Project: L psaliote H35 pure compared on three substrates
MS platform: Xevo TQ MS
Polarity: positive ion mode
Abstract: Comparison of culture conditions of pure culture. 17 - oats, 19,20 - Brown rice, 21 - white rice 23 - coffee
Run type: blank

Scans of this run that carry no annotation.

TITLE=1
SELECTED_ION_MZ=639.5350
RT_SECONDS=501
m/z, Abundance
123.116, 228
195.122, 215
223.156, 266
249.166, 240
251.178, 209
263.057, 582
303.241, 298
311.195, 418
337.279, 999
338.273, 191
359.249, 437
461.194, 262
461.218, 651
597.445, 190
//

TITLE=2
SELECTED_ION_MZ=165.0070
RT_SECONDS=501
m/z, Abundance
127.052, 865
141.075, 373
152.063, 999
153.069, 567
//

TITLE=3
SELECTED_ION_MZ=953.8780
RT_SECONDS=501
m/z, Abundance
261.231, 229
283.195, 208
283.270, 291
284.251, 228
299.069, 656
349.290, 250
353.238, 302
373.348, 447
398.196, 218
623.499, 208
639.473, 343
671.476, 999
673.489, 696
673.509, 308
674.514, 323
865.643, 676
875.710, 208
953.886, 401
//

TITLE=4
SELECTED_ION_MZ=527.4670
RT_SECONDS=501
m/z, Abundance
132.082, 23
160.076, 999
161.079, 111
368.389, 22
510.430, 164
511.438, 48
527.460, 180
//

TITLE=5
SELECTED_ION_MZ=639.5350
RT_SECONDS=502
m/z, Abundance
121.107, 337
123.111, 383
163.152, 319
248.149, 356
251.182, 999
278.210, 365
359.264, 675
360.250, 529
375.297, 337
498.260, 301
515.261, 292
597.463, 319
598.481, 383
627.689, 319
//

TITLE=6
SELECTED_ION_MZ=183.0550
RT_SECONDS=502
m/z, Abundance
99.955, 147
100.958, 858
102.957, 338
127.060, 190
140.993, 373
141.076, 210
141.988, 359
143.083, 939
143.095, 131
143.975, 204
145.066, 225
153.059, 206
153.072, 308
154.082, 133
155.085, 999
157.099, 141
167.084, 183
168.096, 671
//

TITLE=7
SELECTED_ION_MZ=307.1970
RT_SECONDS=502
m/z, Abundance
143.092, 184
155.085, 393
157.096, 204
181.110, 333
183.118, 727
195.113, 918
196.120, 208
197.130, 958
198.130, 204
209.138, 196
210.135, 306
211.143, 999
213.160, 388
223.154, 313
225.167, 326
239.165, 326
253.177, 217
265.201, 537
//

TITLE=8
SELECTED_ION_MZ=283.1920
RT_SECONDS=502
m/z, Abundance
108.090, 211
119.084, 129
135.110, 163
161.136, 245
168.905, 245
172.092, 136
187.152, 319
198.132, 143
199.146, 190
201.158, 218
213.160, 150
225.155, 177
227.198, 163
229.122, 449
240.186, 231
242.210, 272
255.208, 136
265.157, 999
//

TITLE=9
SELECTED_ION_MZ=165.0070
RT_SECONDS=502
m/z, Abundance
80.060, 156
108.084, 191
127.045, 160
127.055, 406
145.068, 160
152.062, 752
152.149, 703
153.068, 999
//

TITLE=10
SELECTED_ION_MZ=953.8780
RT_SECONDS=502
m/z, Abundance
79.050, 232
315.225, 320
322.091, 120
341.259, 160
351.245, 144
478.321, 120
576.150, 120
599.492, 999
599.519, 200
632.705, 120
671.515, 953
672.489, 312
673.477, 152
673.515, 120
675.414, 152
805.537, 128
851.612, 160
951.747, 360
//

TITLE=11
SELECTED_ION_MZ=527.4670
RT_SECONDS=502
m/z, Abundance
160.075, 999
161.078, 119
510.429, 140
511.430, 67
//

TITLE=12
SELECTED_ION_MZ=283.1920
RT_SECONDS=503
m/z, Abundance
109.104, 208
159.119, 133
184.126, 999
188.123, 218
188.143, 144
200.143, 163
213.151, 406
213.165, 155
216.108, 187
227.183, 655
241.118, 250
253.114, 218
255.209, 132
255.225, 198
265.167, 364
//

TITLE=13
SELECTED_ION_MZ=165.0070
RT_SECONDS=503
m/z, Abundance
126.046, 232
141.077, 199
151.091, 302
153.068, 999
153.081, 330
//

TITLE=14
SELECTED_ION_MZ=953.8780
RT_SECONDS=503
m/z, Abundance
95.081, 303
253.064, 250
331.201, 999
337.280, 286
339.276, 303
493.180, 375
549.181, 446
589.487, 375
601.482, 321
655.487, 286
671.497, 607
673.496, 250
674.564, 268
716.459, 250
896.591, 250
929.111, 303
935.739, 535
951.706, 589
//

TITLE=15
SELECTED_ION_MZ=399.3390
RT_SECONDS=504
m/z, Abundance
109.065, 922
110.072, 379
123.126, 470
173.062, 661
200.069, 293
216.178, 661
227.174, 323
241.199, 411
259.202, 367
260.207, 338
271.237, 353
303.311, 308
341.305, 661
356.202, 485
357.314, 558
361.190, 543
381.352, 999
382.354, 470
//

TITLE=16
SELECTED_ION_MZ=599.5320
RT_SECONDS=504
m/z, Abundance
93.073, 93
121.102, 77
135.123, 101
147.089, 93
149.134, 140
171.113, 127
195.127, 112
221.037, 78
263.243, 78
283.159, 88
304.257, 275
337.277, 70
357.282, 158
498.422, 99
525.436, 91
526.485, 88
543.472, 119
599.524, 999
//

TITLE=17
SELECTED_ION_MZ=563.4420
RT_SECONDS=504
m/z, Abundance
193.103, 534
286.081, 349
309.184, 999
322.288, 488
525.435, 395
545.413, 372
//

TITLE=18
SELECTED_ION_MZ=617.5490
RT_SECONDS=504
m/z, Abundance
79.053, 256
121.107, 276
145.099, 307
163.146, 308
186.135, 755
261.167, 511
335.253, 279
341.299, 244
380.317, 267
473.398, 256
493.437, 262
525.468, 999
533.403, 616
543.475, 812
577.505, 291
599.489, 838
599.517, 365
600.505, 413
//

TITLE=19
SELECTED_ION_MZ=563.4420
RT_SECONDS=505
m/z, Abundance
160.136, 114
161.084, 182
184.074, 114
207.118, 174
233.230, 159
281.151, 136
286.094, 280
504.380, 144
523.329, 106
544.455, 159
558.287, 999
559.605, 189
//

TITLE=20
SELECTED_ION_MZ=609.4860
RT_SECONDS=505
m/z, Abundance
95.089, 352
147.088, 345
233.132, 299
237.162, 408
238.138, 310
251.179, 776
253.160, 372
270.188, 494
279.175, 805
283.166, 364
297.320, 341
311.201, 999
355.069, 834
559.403, 314
559.428, 384
560.407, 314
573.425, 295
577.423, 322
//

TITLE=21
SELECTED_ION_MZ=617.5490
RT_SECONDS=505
m/z, Abundance
95.081, 319
121.104, 171
123.115, 258
161.128, 152
203.189, 283
258.245, 252
262.222, 193
263.235, 252
278.216, 202
283.230, 196
439.389, 152
469.356, 208
507.467, 158
547.431, 258
576.487, 401
599.497, 999
601.511, 205
602.530, 258
//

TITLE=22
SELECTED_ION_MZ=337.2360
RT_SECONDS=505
m/z, Abundance
68.059, 157
119.088, 217
123.081, 241
131.087, 732
135.120, 375
149.130, 217
151.143, 183
161.147, 999
163.142, 158
175.145, 233
207.166, 133
211.033, 116
245.225, 466
263.229, 123
308.211, 108
319.080, 308
323.080, 117
//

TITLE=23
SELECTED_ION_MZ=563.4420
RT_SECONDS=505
m/z, Abundance
81.076, 440
110.097, 700
149.106, 500
263.129, 775
266.289, 450
279.118, 425
279.180, 425
295.169, 450
309.183, 425
337.295, 874
440.795, 575
457.818, 999
484.314, 749
493.453, 700
494.312, 625
496.196, 425
525.315, 525
536.211, 700
//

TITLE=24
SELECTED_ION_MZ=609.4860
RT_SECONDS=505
m/z, Abundance
107.087, 184
155.082, 149
181.102, 167
199.147, 263
209.133, 295
235.148, 214
251.143, 278
279.171, 999
280.177, 177
281.056, 197
297.181, 198
311.198, 231
355.067, 270
496.268, 172
516.395, 163
541.406, 205
559.414, 379
592.440, 218
//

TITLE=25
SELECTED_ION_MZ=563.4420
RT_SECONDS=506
m/z, Abundance
111.118, 825
175.078, 412
197.139, 238
235.167, 254
249.113, 270
249.164, 491
251.148, 238
277.152, 967
281.162, 285
290.071, 285
300.292, 428
326.173, 285
439.821, 333
441.801, 444
481.205, 238
523.376, 365
523.422, 999
550.377, 507
//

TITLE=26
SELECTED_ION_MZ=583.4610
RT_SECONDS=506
m/z, Abundance
119.081, 403
131.085, 603
167.086, 312
181.098, 323
221.095, 301
221.128, 349
239.146, 403
249.127, 371
249.163, 443
251.145, 403
277.161, 899
295.160, 359
309.181, 670
474.326, 460
522.529, 340
533.404, 482
564.535, 409
565.425, 999
//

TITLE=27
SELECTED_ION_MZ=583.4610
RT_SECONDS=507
m/z, Abundance
81.068, 196
143.087, 191
145.062, 380
148.117, 237
221.134, 355
225.124, 155
241.154, 268
249.130, 153
249.167, 822
277.160, 999
281.157, 227
295.167, 458
309.183, 304
310.189, 233
522.518, 248
533.419, 199
565.423, 299
566.432, 275
//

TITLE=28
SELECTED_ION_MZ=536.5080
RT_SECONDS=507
m/z, Abundance
107.079, 51
216.104, 67
219.211, 35
228.143, 41
252.268, 308
264.266, 999
265.271, 103
273.266, 43
282.274, 168
283.274, 59
300.292, 98
363.805, 38
415.041, 37
447.359, 42
488.488, 47
507.503, 52
518.492, 88
519.505, 48
//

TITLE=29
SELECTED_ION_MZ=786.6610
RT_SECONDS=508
m/z, Abundance
65.056, 43
86.095, 35
95.084, 27
184.074, 673
185.076, 154
239.239, 29
245.228, 35
263.226, 38
313.273, 999
314.274, 123
337.274, 597
338.276, 162
572.418, 38
575.447, 52
575.504, 557
576.508, 154
577.507, 74
594.523, 50
//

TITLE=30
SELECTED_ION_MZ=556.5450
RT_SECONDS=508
m/z, Abundance
95.055, 92
256.265, 85
259.082, 64
264.275, 163
265.250, 84
270.284, 69
281.184, 112
281.198, 94
282.278, 172
300.171, 93
300.283, 76
300.300, 240
520.495, 197
538.505, 291
538.524, 999
539.507, 126
539.532, 187
556.545, 76
//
